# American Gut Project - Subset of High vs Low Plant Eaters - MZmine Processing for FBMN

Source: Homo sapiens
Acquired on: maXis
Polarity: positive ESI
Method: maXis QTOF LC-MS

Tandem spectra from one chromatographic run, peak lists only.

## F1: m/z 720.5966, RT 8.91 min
m/z: 171.1366, 199.1682, 227.2001, 228.2050, 255.2320, 256.2353, 283.2623, 311.2950, 720.5987
Int.: 135, 46, 999, 131, 916, 175, 70, 144, 641

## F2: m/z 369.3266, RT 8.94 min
m/z: 128.0625, 131.0766, 145.0876, 146.0961, 157.0760, 171.0915, 172.0976, 173.1084, 174.1122, 185.1066, 186.1162, 187.1227, 188.1260, 199.1240, 200.1339, 213.1400, 297.3333, 354.3033, 369.3267
Int.: 17, 17, 19, 27, 23, 60, 104, 121, 21, 85, 136, 410, 32, 53, 39, 34, 17, 18, 999

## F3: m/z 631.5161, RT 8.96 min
m/z: 227.2005, 228.2043, 255.2321, 256.2355
Int.: 999, 131, 998, 155

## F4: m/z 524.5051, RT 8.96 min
m/z: 236.2375, 250.2560, 252.2694, 264.2688, 265.2722, 282.2789, 488.4854, 506.4939, 507.5011
Int.: 61, 64, 89, 999, 209, 100, 56, 337, 65

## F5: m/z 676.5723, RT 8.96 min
m/z: 171.1381, 172.1435, 199.1683, 227.2007, 228.2046, 255.2317, 256.2351, 283.2632, 311.2948, 312.2977, 676.5764
Int.: 308, 42, 91, 999, 153, 921, 105, 81, 417, 70, 786

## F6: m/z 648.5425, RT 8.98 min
m/z: 199.1700, 227.2009, 228.2048, 255.2325, 256.2352, 283.2634, 648.5439
Int.: 70, 999, 100, 953, 131, 71, 135

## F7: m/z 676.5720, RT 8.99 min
m/z: 171.1385, 199.1696, 227.2011, 228.2046, 255.2328, 256.2336, 283.2623, 311.2945, 538.5200, 676.5777
Int.: 72, 94, 999, 219, 858, 207, 105, 65, 55, 611

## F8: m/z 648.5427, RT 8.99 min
m/z: 199.1687, 227.2008, 228.2052, 255.2329, 256.2361, 283.2660, 284.2684, 311.3056, 453.3177, 648.5460
Int.: 140, 917, 154, 999, 119, 169, 45, 40, 45, 112

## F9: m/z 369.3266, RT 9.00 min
m/z: 101.0252, 157.0763, 158.0845, 160.0990, 161.1066, 171.0932, 172.0993, 173.1075, 174.1130, 185.1049, 186.1124, 187.1209, 199.1238, 201.1399, 258.2259, 270.2126, 303.2580, 341.2963, 354.3014, 369.3261
Int.: 13, 21, 24, 61, 13, 40, 162, 273, 29, 110, 100, 30, 22, 21, 12, 12, 15, 14, 13, 999

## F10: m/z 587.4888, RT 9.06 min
m/z: 199.1689, 227.2006, 228.2037, 255.2323, 256.2343, 283.2635
Int.: 79, 999, 122, 990, 175, 88

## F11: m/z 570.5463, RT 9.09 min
m/z: 95.0851, 266.2843, 280.2999, 284.2949, 298.3115, 302.3058, 316.3222, 534.5259, 552.5355, 553.5402, 554.5452, 570.5470
Int.: 48, 73, 118, 214, 168, 55, 40, 153, 999, 245, 48, 689

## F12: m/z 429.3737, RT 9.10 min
m/z: 85.0999, 149.0957, 163.1116, 165.0909, 166.0942, 175.1125, 177.0901, 191.1063, 203.1060, 205.1226, 219.1371, 233.1514, 261.1866, 289.2155, 303.2326, 369.3523, 401.3402, 411.3645, 429.3730
Int.: 43, 73, 160, 781, 55, 38, 65, 77, 46, 93, 64, 35, 32, 40, 36, 32, 39, 33, 999

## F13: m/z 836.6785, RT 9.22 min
m/z: 199.1688, 227.2000, 228.2034, 255.2314, 256.2349, 283.2638, 284.2674, 311.2924, 833.6473, 836.6818
Int.: 98, 481, 88, 311, 64, 446, 95, 95, 31, 999

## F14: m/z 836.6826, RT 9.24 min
m/z: 199.1703, 227.2005, 228.2041, 255.2326, 256.2360, 283.2629, 284.2668, 309.2779, 311.2940, 833.6417, 834.6602, 836.6830
Int.: 25, 339, 41, 181, 35, 262, 54, 30, 36, 20, 24, 999

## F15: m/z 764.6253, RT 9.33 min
m/z: 199.1689, 227.2010, 228.2115, 255.2304, 256.2406, 283.2628, 284.2667, 311.2941, 312.2997, 513.3480, 761.6721, 764.6259
Int.: 175, 999, 63, 392, 55, 826, 151, 206, 44, 48, 68, 875

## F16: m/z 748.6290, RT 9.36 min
m/z: 199.1707, 227.2022, 228.2038, 255.2320, 256.2343, 283.2633, 284.2648, 309.2776, 748.6299
Int.: 17, 329, 43, 246, 21, 294, 42, 18, 999

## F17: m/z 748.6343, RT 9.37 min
m/z: 227.2010, 228.2086, 255.2321, 256.2324, 283.2654, 284.2655, 309.2801, 748.6335
Int.: 364, 48, 173, 31, 216, 81, 64, 999

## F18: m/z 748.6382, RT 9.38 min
m/z: 227.2022, 228.2065, 255.2348, 283.2665, 284.2746, 309.2805, 310.2880, 311.2997, 746.6212, 748.6375
Int.: 999, 148, 224, 340, 54, 234, 80, 52, 104, 925

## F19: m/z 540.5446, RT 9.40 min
m/z: 95.0863, 236.2417, 242.2515, 252.2730, 256.2723, 264.2732, 265.2752, 270.2881, 271.2845, 282.2861, 284.2979, 288.2922, 298.3131, 302.3089, 316.3283, 504.5247, 520.5148, 521.5257, 522.5328, 523.5354, 540.5444
Int.: 59, 42, 83, 85, 75, 543, 109, 85, 79, 52, 122, 61, 112, 51, 48, 52, 176, 63, 999, 95, 312

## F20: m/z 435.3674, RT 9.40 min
m/z: 98.9847, 116.9961
Int.: 999, 84

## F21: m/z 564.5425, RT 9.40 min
m/z: 252.2718, 253.2784, 262.2560, 264.2724, 265.2748, 280.2679, 282.2828, 528.5176, 546.5333, 547.5363, 548.5460, 561.3354, 562.3453
Int.: 75, 44, 319, 999, 156, 45, 166, 108, 340, 160, 68, 66, 49

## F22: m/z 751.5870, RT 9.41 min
m/z: 227.2039, 228.2084, 255.2365, 283.2697, 284.2739, 310.2901, 551.4017, 747.5408, 748.5164, 748.6444, 749.5706, 749.6524, 751.5872
Int.: 31, 6, 12, 25, 9, 12, 5, 7, 9, 70, 9, 32, 999

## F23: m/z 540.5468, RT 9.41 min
m/z: 95.0863, 240.2800, 252.2731, 256.2676, 264.2730, 265.2784, 266.2867, 267.2981, 268.3050, 270.2815, 282.2830, 284.3000, 288.2932, 298.3130, 302.3139, 316.3234, 504.5210, 520.5223, 521.5261, 522.5356, 523.5378, 540.5474
Int.: 50, 76, 68, 240, 334, 75, 114, 50, 55, 125, 67, 194, 70, 93, 56, 93, 50, 207, 162, 999, 263, 479

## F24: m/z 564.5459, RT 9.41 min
m/z: 95.0870, 152.0764, 250.2581, 252.2746, 262.2582, 263.2625, 264.2746, 265.2762, 282.2837, 516.5291, 528.5187, 529.5217, 546.5341, 547.5391, 561.3408
Int.: 46, 44, 54, 91, 361, 193, 999, 292, 239, 48, 94, 41, 534, 70, 74

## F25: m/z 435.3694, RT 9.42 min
m/z: 98.9861, 116.9954
Int.: 999, 81

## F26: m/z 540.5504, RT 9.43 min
m/z: 81.0709, 236.2387, 242.2558, 252.2764, 256.2725, 264.2749, 265.2751, 266.2903, 270.2906, 282.2882, 284.3026, 298.3250, 302.3149, 502.5096, 503.5101, 504.5326, 520.5213, 522.5382, 523.5432, 524.5543, 538.5327, 540.5494
Int.: 77, 70, 49, 69, 165, 501, 87, 159, 121, 94, 221, 64, 74, 91, 52, 62, 209, 999, 148, 48, 66, 451

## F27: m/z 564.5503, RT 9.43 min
m/z: 82.0665, 252.2712, 262.2622, 264.2754, 265.2782, 282.2879, 528.5316, 529.5387, 546.5407, 547.5423
Int.: 63, 63, 147, 999, 177, 153, 86, 70, 255, 121

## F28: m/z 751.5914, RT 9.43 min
m/z: 123.1174, 153.0991, 155.1051, 167.1242, 191.1150, 211.1537, 227.2053, 255.2400, 273.2597, 283.2693, 285.1853, 311.3080, 312.3040, 417.3221, 692.5668, 747.5486, 747.6627, 748.5362, 748.6589, 748.9576, 749.6526, 751.5904
Int.: 23, 23, 21, 23, 22, 32, 60, 63, 23, 32, 24, 24, 24, 57, 23, 34, 23, 41, 115, 32, 94, 999

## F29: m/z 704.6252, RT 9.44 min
m/z: 85.1042, 95.0858, 121.0693, 135.1225, 165.0864, 227.1757, 227.2071, 255.2368, 279.2518, 281.1368, 283.2729, 339.2934, 357.2938, 360.2924, 368.3572, 665.6229, 701.5771, 701.9984, 702.4913, 702.5444, 702.6182, 704.6271
Int.: 53, 42, 38, 40, 74, 68, 639, 285, 48, 40, 390, 49, 50, 51, 57, 41, 51, 41, 40, 42, 53, 999

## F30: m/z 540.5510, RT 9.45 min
m/z: 95.0915, 97.1048, 109.1091, 238.2594, 241.2875, 252.2739, 257.2742, 264.2781, 265.2785, 267.2927, 270.2914, 284.3012, 285.3020, 288.2998, 298.3147, 302.3089, 458.9525, 502.5173, 520.5311, 522.5378, 523.5415, 537.4572
Int.: 110, 128, 100, 136, 102, 112, 175, 524, 166, 106, 256, 223, 104, 126, 116, 106, 95, 100, 256, 999, 181, 124

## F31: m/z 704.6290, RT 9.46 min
m/z: 107.0879, 109.1032, 149.1398, 165.0963, 166.1392, 175.1728, 199.1752, 226.1370, 227.2075, 228.2070, 241.1627, 255.2375, 283.2415, 283.2775, 285.2536, 309.2959, 310.2985, 383.1624, 702.3988, 702.5043, 702.6092, 704.6281
Int.: 119, 82, 56, 95, 54, 54, 80, 58, 513, 95, 54, 180, 80, 274, 65, 282, 63, 68, 68, 68, 248, 999

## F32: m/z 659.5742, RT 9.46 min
m/z: 83.0893, 95.0907, 113.0969, 115.1166, 125.1019, 145.1067, 149.1428, 179.1828, 199.1777, 227.2084, 228.2153, 255.2399, 256.2408, 283.2743, 284.2756, 285.2719, 309.2992, 311.3051, 355.2737, 357.2937, 521.4894, 656.5847
Int.: 42, 75, 53, 57, 45, 46, 53, 56, 117, 999, 198, 466, 127, 980, 129, 41, 81, 57, 62, 53, 48, 50

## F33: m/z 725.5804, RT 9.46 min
m/z: 133.0624, 137.1338, 143.1149, 165.0972, 197.1434, 219.1474, 227.2088, 228.2068, 229.2135, 255.2407, 276.1938, 396.3177, 408.3405, 424.3533, 441.3117, 488.5015, 605.5312, 664.5341, 721.6135, 722.6276, 723.5983, 725.5805
Int.: 19, 23, 16, 23, 19, 17, 39, 37, 20, 23, 21, 17, 17, 20, 20, 16, 19, 17, 46, 131, 23, 999

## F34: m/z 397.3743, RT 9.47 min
m/z: 91.0579, 115.0618, 121.1025, 130.0703, 144.0888, 171.1011, 172.1051, 174.1146, 186.1216, 187.1292, 188.1387, 199.1321, 200.1384, 213.1494, 382.3480, 397.3745
Int.: 19, 21, 20, 25, 18, 40, 42, 22, 85, 427, 59, 79, 40, 69, 38, 999

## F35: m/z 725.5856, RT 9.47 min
m/z: 110.0658, 121.1087, 137.0952, 161.1335, 167.0692, 177.1005, 190.0218, 207.1407, 227.2046, 229.1638, 311.3044, 356.3013, 397.3732, 412.3344, 450.4311, 662.5225, 676.5104, 721.6301, 722.6255, 722.7228, 723.6265, 725.5854
Int.: 23, 25, 23, 19, 40, 28, 20, 27, 21, 28, 23, 28, 22, 35, 21, 22, 24, 69, 138, 22, 44, 999

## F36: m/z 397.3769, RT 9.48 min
m/z: 171.0975, 172.1077, 185.1183, 186.1236, 187.1314, 188.1353, 189.1372, 199.1318, 200.1383, 213.1478, 382.3504, 397.3754
Int.: 31, 19, 28, 92, 392, 53, 16, 55, 41, 29, 29, 999

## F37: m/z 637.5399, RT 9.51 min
m/z: 83.0890, 135.1167, 149.1432, 173.1460, 207.1221, 227.2102, 269.2444, 271.1870, 271.2364, 357.2974, 449.3457, 449.8630, 470.4316, 555.2631, 627.9518, 633.6255, 634.5927, 635.5580, 637.5364
Int.: 25, 19, 14, 17, 17, 37, 17, 12, 13, 19, 18, 6, 11, 14, 12, 14, 14, 19, 999

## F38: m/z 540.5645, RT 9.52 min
m/z: 123.1223, 240.2819, 252.2852, 254.3005, 256.2798, 257.2831, 266.3000, 270.2928, 284.3093, 285.3280, 302.3206, 504.5452, 522.5541, 523.5535, 540.5670
Int.: 45, 56, 60, 96, 183, 55, 188, 143, 309, 48, 58, 86, 999, 172, 328

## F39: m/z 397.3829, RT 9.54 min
m/z: 143.0206, 160.1128, 160.1316, 172.1088, 173.1139, 173.1389, 185.1217, 186.1285, 187.1348, 200.1428, 213.1469, 256.2132, 354.3290, 382.3623, 397.3858
Int.: 34, 20, 20, 79, 115, 55, 51, 102, 447, 45, 88, 37, 35, 18, 999

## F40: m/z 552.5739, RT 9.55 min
m/z: 81.0744, 121.1117, 125.1401, 252.2883, 264.2873, 265.2913, 278.3011, 282.2998, 283.3040, 534.5609, 535.5680, 550.6674
Int.: 62, 40, 54, 80, 999, 222, 118, 135, 86, 310, 105, 94

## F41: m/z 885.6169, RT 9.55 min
m/z: 401.2078, 417.2391, 431.2178, 432.2240, 433.2264, 445.2231, 446.2431, 447.2469, 473.2337, 474.2413, 475.2480, 519.2403, 547.2759, 548.2813, 549.2843, 606.2914, 607.2936, 608.3014, 609.3055, 857.6229, 883.7074, 885.6228
Int.: 59, 56, 53, 54, 56, 69, 107, 83, 95, 129, 88, 52, 760, 229, 56, 218, 638, 264, 109, 86, 65, 999

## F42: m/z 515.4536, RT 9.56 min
m/z: 89.0113, 115.0331, 143.0265, 161.0396, 329.2430, 512.4822, 515.4476
Int.: 144, 64, 999, 228, 134, 112, 52

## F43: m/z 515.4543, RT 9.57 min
m/z: 89.0124, 115.0285, 143.0267, 144.0297, 145.0169, 161.0386, 329.2388, 512.4946
Int.: 222, 88, 999, 55, 53, 123, 132, 61

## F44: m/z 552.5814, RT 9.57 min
m/z: 82.0684, 83.0919, 158.1170, 165.1041, 252.2891, 264.2903, 265.2913, 268.3214, 278.3090, 282.3070, 311.3218, 516.5508, 534.5709, 535.5671, 550.5941, 550.6645
Int.: 69, 73, 41, 44, 65, 999, 105, 60, 158, 102, 72, 137, 410, 96, 49, 110

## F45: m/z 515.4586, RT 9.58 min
m/z: 89.0128, 143.0287, 145.0256, 161.0388, 329.2421
Int.: 145, 999, 40, 124, 160

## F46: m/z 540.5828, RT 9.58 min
m/z: 95.0912, 97.1091, 111.1231, 129.1331, 155.1533, 237.2432, 240.2876, 254.2664, 255.3147, 256.2842, 266.3103, 267.3147, 270.3047, 284.3208, 285.3220, 302.3315, 504.5556, 522.5711, 523.5810, 537.4419, 538.4439, 540.5818
Int.: 101, 46, 54, 42, 44, 51, 59, 52, 46, 310, 78, 56, 52, 345, 103, 178, 164, 999, 135, 530, 93, 470

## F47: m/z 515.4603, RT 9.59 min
m/z: 89.0138, 91.0604, 97.1015, 100.0935, 115.0312, 125.1410, 143.0289, 262.2737, 319.3362, 329.2463, 330.2602, 512.4982
Int.: 266, 41, 43, 53, 123, 43, 999, 41, 55, 160, 160, 130

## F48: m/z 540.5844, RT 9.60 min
m/z: 95.0970, 97.1084, 237.2579, 256.2891, 265.2690, 266.3064, 267.3158, 282.2939, 284.3215, 285.3219, 302.3297, 504.5768, 522.5739, 523.5837, 524.5841, 537.4475, 537.5328, 538.4434, 538.5202, 540.5848
Int.: 59, 78, 56, 154, 42, 174, 50, 66, 412, 74, 126, 154, 999, 222, 83, 306, 42, 142, 90, 396

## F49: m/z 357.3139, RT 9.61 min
m/z: 81.0737, 105.0799, 121.1156, 123.0983, 133.1111, 135.1266, 137.1085, 139.0891, 147.1306, 149.1509, 158.1260, 159.1329, 161.1499, 165.1099, 181.1410, 183.0633, 193.1424, 209.1746, 215.2025, 226.1985, 247.1909, 357.3157
Int.: 236, 138, 95, 127, 233, 141, 115, 138, 331, 98, 107, 109, 179, 101, 86, 115, 98, 89, 167, 89, 202, 999

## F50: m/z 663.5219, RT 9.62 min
m/z: 251.0713, 307.1434, 327.1110, 383.1783, 384.1839, 439.2525, 440.2513, 495.3173, 496.3172, 497.3276, 551.3842, 552.3911, 607.4554, 608.4581, 609.4615, 663.5244
Int.: 130, 58, 185, 209, 65, 423, 106, 539, 207, 39, 285, 58, 908, 233, 39, 999

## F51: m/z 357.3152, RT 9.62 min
m/z: 79.0638, 99.0608, 107.0944, 121.1153, 147.0960, 157.1172, 161.1468, 163.1602, 167.1243, 175.1637, 180.1353, 181.1397, 187.1707, 202.1875, 203.2061, 215.1998, 216.2048, 222.1768, 261.2144, 273.2061, 289.2484, 357.3159
Int.: 100, 95, 230, 88, 88, 200, 100, 125, 100, 93, 115, 148, 123, 88, 105, 113, 93, 98, 441, 90, 100, 999

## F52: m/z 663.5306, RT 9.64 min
m/z: 153.0854, 221.8327, 233.0624, 251.0739, 307.1451, 327.1161, 328.1165, 383.1840, 384.1937, 439.2549, 440.2572, 441.2608, 495.3221, 496.3254, 497.3270, 551.3974, 552.3953, 607.4582, 608.4620, 609.4689, 660.5560, 663.5283
Int.: 45, 49, 65, 80, 52, 504, 48, 637, 215, 945, 308, 55, 979, 308, 68, 403, 70, 936, 334, 51, 60, 999

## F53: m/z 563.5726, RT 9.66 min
m/z: 81.0779, 83.0942, 85.1118, 95.0961, 97.1105, 109.1128, 111.1305, 121.1160, 123.1316, 125.1473, 127.0912, 143.1268, 165.1510, 166.1488, 167.1654, 175.1713, 211.1936, 221.2562, 245.2592, 263.2659, 264.2973, 265.2826
Int.: 227, 772, 196, 263, 588, 174, 476, 456, 196, 145, 143, 145, 171, 148, 196, 171, 199, 145, 627, 999, 182, 269

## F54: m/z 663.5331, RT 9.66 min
m/z: 147.1311, 156.8397, 193.8829, 251.0779, 252.0749, 307.1320, 327.1158, 383.1899, 384.1867, 439.2521, 440.2574, 441.2712, 443.3992, 495.3254, 496.3298, 497.3220, 497.3679, 498.3513, 551.3890, 607.4655, 608.4596, 663.5327
Int.: 94, 108, 74, 354, 59, 91, 182, 527, 99, 999, 194, 96, 64, 849, 185, 76, 99, 69, 153, 433, 184, 553

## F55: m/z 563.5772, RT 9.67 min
m/z: 83.0954, 95.0979, 97.1126, 111.1297, 121.1152, 125.1486, 139.1635, 147.1345, 149.1534, 151.1315, 161.1479, 167.1643, 177.1889, 179.1636, 179.1995, 245.2590, 247.2717, 263.2706, 265.2840, 282.3182, 283.3019, 548.6051
Int.: 439, 286, 555, 391, 207, 394, 165, 201, 242, 176, 162, 172, 165, 205, 170, 386, 196, 999, 193, 216, 231, 202

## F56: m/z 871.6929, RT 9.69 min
m/z: 430.2339, 431.2525, 433.2581, 433.2970, 445.2580, 446.2726, 447.2827, 459.2767, 460.2881, 461.2908, 478.2950, 492.3130, 505.2846, 533.3270, 534.3317, 535.3295, 592.3453, 593.3557, 594.3588, 867.7770, 868.7704, 871.6901
Int.: 60, 92, 70, 65, 123, 125, 143, 232, 236, 166, 82, 96, 269, 735, 340, 87, 338, 999, 372, 149, 95, 867

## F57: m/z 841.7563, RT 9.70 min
m/z: 227.2320, 255.2663, 256.2704, 283.3036, 311.3377, 837.8056, 838.8039, 841.7560
Int.: 5, 7, 8, 8, 11, 14, 10, 999

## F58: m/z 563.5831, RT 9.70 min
m/z: 81.0835, 97.1131, 107.0990, 109.1196, 111.1297, 123.1342, 125.1495, 134.0959, 135.1343, 147.1434, 163.1688, 167.1683, 185.1779, 245.2597, 246.2711, 263.2771, 264.2762, 267.3177, 284.3333, 527.5433, 547.6049, 548.6295
Int.: 125, 165, 184, 175, 184, 181, 397, 203, 290, 144, 194, 131, 222, 275, 131, 999, 334, 150, 343, 197, 225, 240

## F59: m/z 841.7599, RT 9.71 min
m/z: 227.2337, 228.2368, 255.2670, 256.2710, 283.3024, 284.3090, 311.3385, 312.3407, 837.8039, 838.8102, 841.7605
Int.: 14, 10, 10, 5, 13, 8, 7, 10, 24, 9, 999

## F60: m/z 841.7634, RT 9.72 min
m/z: 227.2413, 228.2397, 255.2693, 256.2724, 283.3025, 311.3425, 312.3466, 456.3419, 573.7882, 837.8107, 838.8192, 841.7659
Int.: 13, 10, 20, 9, 9, 15, 13, 6, 5, 10, 14, 999

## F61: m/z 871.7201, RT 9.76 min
m/z: 431.2672, 432.2639, 433.3154, 445.2812, 447.2881, 459.2908, 460.2988, 461.3087, 462.3095, 473.3102, 505.3101, 519.3304, 533.3438, 534.3468, 535.3568, 592.3674, 593.3738, 594.3793, 595.3788, 867.7980, 868.8021, 871.7162
Int.: 76, 80, 63, 67, 74, 112, 192, 150, 76, 64, 118, 56, 842, 254, 62, 342, 999, 444, 57, 55, 73, 943

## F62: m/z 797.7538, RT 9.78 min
m/z: 227.2410, 255.2735, 256.2797, 311.3486, 312.3522, 793.8011, 794.7667, 794.8047, 797.7523
Int.: 14, 5, 6, 7, 6, 9, 5, 5, 999

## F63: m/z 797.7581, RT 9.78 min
m/z: 227.2394, 228.2436, 233.2179, 256.2795, 597.5509, 793.6472, 793.7958, 794.8174, 797.7568
Int.: 12, 6, 5, 6, 12, 6, 8, 7, 999
